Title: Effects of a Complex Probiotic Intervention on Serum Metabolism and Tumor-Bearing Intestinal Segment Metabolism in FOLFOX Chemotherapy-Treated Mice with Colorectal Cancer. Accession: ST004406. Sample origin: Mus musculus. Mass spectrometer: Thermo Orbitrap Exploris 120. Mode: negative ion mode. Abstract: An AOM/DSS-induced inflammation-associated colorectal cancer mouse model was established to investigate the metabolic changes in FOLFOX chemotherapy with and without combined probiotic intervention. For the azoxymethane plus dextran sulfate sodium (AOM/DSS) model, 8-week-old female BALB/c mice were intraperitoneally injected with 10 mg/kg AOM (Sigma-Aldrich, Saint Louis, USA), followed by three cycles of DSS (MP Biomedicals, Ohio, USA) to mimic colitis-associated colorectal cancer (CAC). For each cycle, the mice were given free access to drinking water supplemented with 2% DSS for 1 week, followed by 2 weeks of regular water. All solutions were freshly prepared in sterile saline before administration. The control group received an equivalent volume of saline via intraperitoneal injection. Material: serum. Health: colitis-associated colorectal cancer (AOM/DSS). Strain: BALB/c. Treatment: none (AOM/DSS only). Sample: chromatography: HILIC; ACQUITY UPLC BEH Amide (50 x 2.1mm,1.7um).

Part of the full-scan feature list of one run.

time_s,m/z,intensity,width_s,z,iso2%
60,238.047,9.3e4,4,-,-
60,305.017,7.2e4,5,-,-
60,863.562,7.1e4,8,-,-
60,250.144,7.0e4,8,-,-
60,354.118,6.8e4,9,-,-
60,352.103,5.4e4,4,-,-
60,267.107,7.1e5,5,-,-
60,227.052,1.5e5,10,-,-
60,226.047,1.1e5,9,-,-
60,302.042,8.8e4,7,-,-
60,269.069,8.3e4,3,-,-
60,251.014,7.8e4,7,-,-
60,148.040,7.7e4,13,-,-
60,256.057,7.2e4,9,-,-
60,914.550,6.5e4,5,-,-
60,142.975,6.3e4,4,-,-
60,807.514,5.5e4,5,-,-
61,363.217,3.7e5,17,-,-
61,118.059,2.9e5,13,-,-
61,201.025,2.9e5,19,-,-
61,153.016,1.1e5,8,-,-
61,448.181,9.5e4,5,-,-
61,852.537,6.6e4,4,-,-
61,860.533,6.0e4,9,-,-
62,478.292,1.9e5,14,-,-
62,218.006,1.5e5,19,-,-
62,377.208,1.3e5,16,-,-
62,461.310,1.2e5,10,-,-
62,143.071,1.1e5,11,-,-
62,310.113,1.0e5,9,-,-
62,207.086,1.0e5,4,-,-
62,154.947,8.7e4,11,-,-
62,309.279,8.7e4,8,-,-
62,269.211,7.7e4,5,-,-
62,114.019,7.5e4,13,-,-
62,181.011,7.2e4,5,-,-
62,187.051,7.1e4,5,-,-
62,254.062,6.6e4,9,-,-
62,237.006,6.3e4,5,-,-
62,127.051,6.2e4,9,-,-
62,168.033,4.5e5,6,-,-
62,242.069,3.1e5,5,-,-
62,313.237,2.1e5,11,-,-
62,191.082,1.8e5,5,-,-
62,177.022,1.3e5,12,-,-
62,223.019,1.3e5,10,-,-
62,363.251,1.2e5,11,-,-
62,365.266,8.7e4,8,-,-
62,270.064,8.2e4,3,-,-
62,283.255,8.1e4,13,-,-
62,353.209,7.4e4,7,-,-
62,267.122,7.2e4,7,-,-
62,137.024,7.0e4,9,-,-
62,243.898,6.8e4,3,-,-
62,254.960,6.7e4,3,-,-
63,146.965,1.3e6,12,-,-
63,99.008,7.1e5,8,-,-
63,137.035,1.9e5,5,-,-
63,143.991,1.6e5,9,-,-
63,253.071,1.4e5,6,-,-
63,114.936,8.0e4,5,-,-
63,234.975,7.9e4,9,-,-
63,335.221,7.2e4,7,-,-
63,196.994,6.7e4,4,-,-
63,228.159,6.5e4,5,-,-
64,156.990,1.2e6,15,-,-
64,145.050,2.1e5,10,-,-
64,869.671,1.3e5,11,1,-
64,199.058,1.2e5,9,-,-
64,361.234,1.1e5,10,-,-
64,232.924,1.0e5,8,-,-
64,429.284,9.1e4,7,-,-
64,193.050,8.5e4,5,-,-
64,487.270,7.7e4,5,-,-
64,171.027,7.7e4,5,-,-
64,250.967,7.1e4,4,-,-
64,217.002,1.5e6,15,-,-
64,159.029,4.6e5,12,-,-
64,555.316,3.1e5,6,1,-
64,846.620,2.3e5,15,-,-
64,863.625,1.9e5,7,1,-
64,476.277,1.8e5,11,-,-
64,327.092,1.7e5,7,-,-
64,552.308,1.2e5,12,-,-
64,259.042,1.2e5,7,-,-
64,158.988,1.1e5,11,-,-
64,459.271,7.8e4,3,-,-
64,219.977,7.0e4,6,-,-
64,778.571,6.9e4,6,-,-
64,195.050,6.2e4,7,-,-
64,594.377,6.1e4,5,-,-
65,377.268,7.6e5,5,1,-
65,865.640,2.9e5,9,1,-
65,539.248,2.2e5,5,1,-
65,867.656,2.2e5,5,1,-
65,299.097,1.6e5,3,-,-
65,873.701,1.1e5,9,-,-
65,431.300,1.1e5,4,-,-
65,527.320,1.1e5,4,-,-
65,212.040,9.0e4,9,-,-
65,364.220,8.9e4,12,-,-
65,517.256,6.0e4,5,-,-
66,209.066,1.2e6,5,1,-
66,150.048,2.6e5,6,-,-
66,163.060,2.5e5,6,-,-
66,205.034,8.0e4,11,-,-
66,473.255,6.7e4,3,-,-
66,325.064,7.5e5,3,-,-
66,111.019,6.6e5,3,-,-
66,331.077,4.6e5,3,-,-
66,424.196,4.1e5,6,1,-
66,116.972,3.6e5,5,-,-
66,341.038,1.7e5,3,-,-
66,223.081,1.4e5,4,-,-
66,132.946,1.4e5,3,-,-
66,186.113,1.2e5,7,-,-
66,135.066,1.2e5,3,-,-
66,870.621,1.2e5,12,-,-
66,262.024,9.5e4,3,-,-
67,361.201,1.6e6,9,1,-
67,108.901,1.2e6,2,-,-
67,303.082,9.1e5,3,-,-
67,236.092,4.6e5,7,-,-
67,209.948,3.6e5,5,-,-
67,301.020,3.6e5,3,-,-
67,135.920,3.2e5,4,-,-
67,487.130,2.8e5,3,-,-
67,316.993,1.9e5,3,-,-
67,137.917,1.5e5,3,-,-
67,118.969,1.4e5,4,-,-
67,244.058,1.2e5,3,-,-
67,427.185,1.1e5,3,-,-
67,79.957,9.5e4,7,-,-
67,298.751,9.0e4,3,-,-
67,875.667,7.7e4,9,-,-
67,163.024,6.8e4,10,-,-
67,554.258,6.1e4,3,-,-
67,499.245,5.2e4,4,-,-
68,226.995,1.3e6,11,1,33
68,119.946,1.2e6,5,-,-
68,226.011,8.2e5,8,-,-
68,183.006,5.1e5,9,-,-
68,123.902,5.0e5,8,-,-
68,200.056,4.7e5,4,-,-
68,121.944,4.0e5,5,-,-
68,605.269,3.8e5,3,1,-
68,452.277,3.0e5,8,1,-
68,241.011,2.4e5,11,-,-
68,300.747,2.3e5,3,-,-
68,367.044,2.1e5,3,-,-
68,125.900,2.1e5,7,-,-
68,150.886,2.0e5,4,-,-
68,152.883,1.9e5,3,-,-
68,110.024,1.9e5,4,-,-
68,135.894,1.6e5,11,-,-
68,192.958,1.5e5,4,-,-
68,302.745,1.5e5,3,-,-
68,898.539,1.5e5,21,-,-
68,242.789,1.5e5,3,-,-
68,171.888,1.4e5,3,-,-
68,284.774,1.4e5,3,-,-
68,286.771,1.3e5,3,-,-
68,154.036,1.3e5,26,-,-
68,316.722,1.2e5,4,-,-
68,224.818,1.1e5,3,-,-
68,318.719,1.1e5,3,-,-
68,339.253,1.1e5,9,-,-
68,188.034,9.9e4,17,-,-
68,850.486,9.9e4,3,-,-
68,210.016,8.2e4,3,-,-
68,217.029,7.8e4,4,-,-
68,169.833,7.7e4,4,-,-
68,161.009,6.3e4,4,-,-
68,792.529,1.3e6,7,1,-
68,311.222,1.3e6,10,1,-
68,134.894,1.2e6,10,-,-
68,199.037,1.0e6,5,-,-
68,820.560,9.8e5,6,1,39
68,794.541,7.5e5,7,1,34
68,413.245,5.2e5,7,1,38
68,231.027,4.2e5,13,-,-
68,208.985,4.0e5,12,-,-
68,222.025,3.9e5,5,-,-
68,844.558,3.9e5,6,-,-
68,370.230,3.3e5,8,-,-
68,818.539,3.1e5,6,-,-
68,201.034,3.1e5,6,-,-
68,397.177,2.9e5,7,-,-
68,840.528,2.8e5,5,1,47
68,369.059,2.1e5,4,-,-
68,166.860,2.0e5,3,-,-
68,168.857,1.7e5,4,-,-
68,347.083,1.5e5,5,-,-
68,182.834,1.4e5,3,-,-
68,768.528,1.4e5,6,-,-
68,878.517,1.2e5,3,-,-
68,371.103,1.2e5,3,-,-
68,880.524,1.1e5,3,-,-
68,868.555,1.1e5,5,-,-
68,211.000,1.1e5,8,-,-
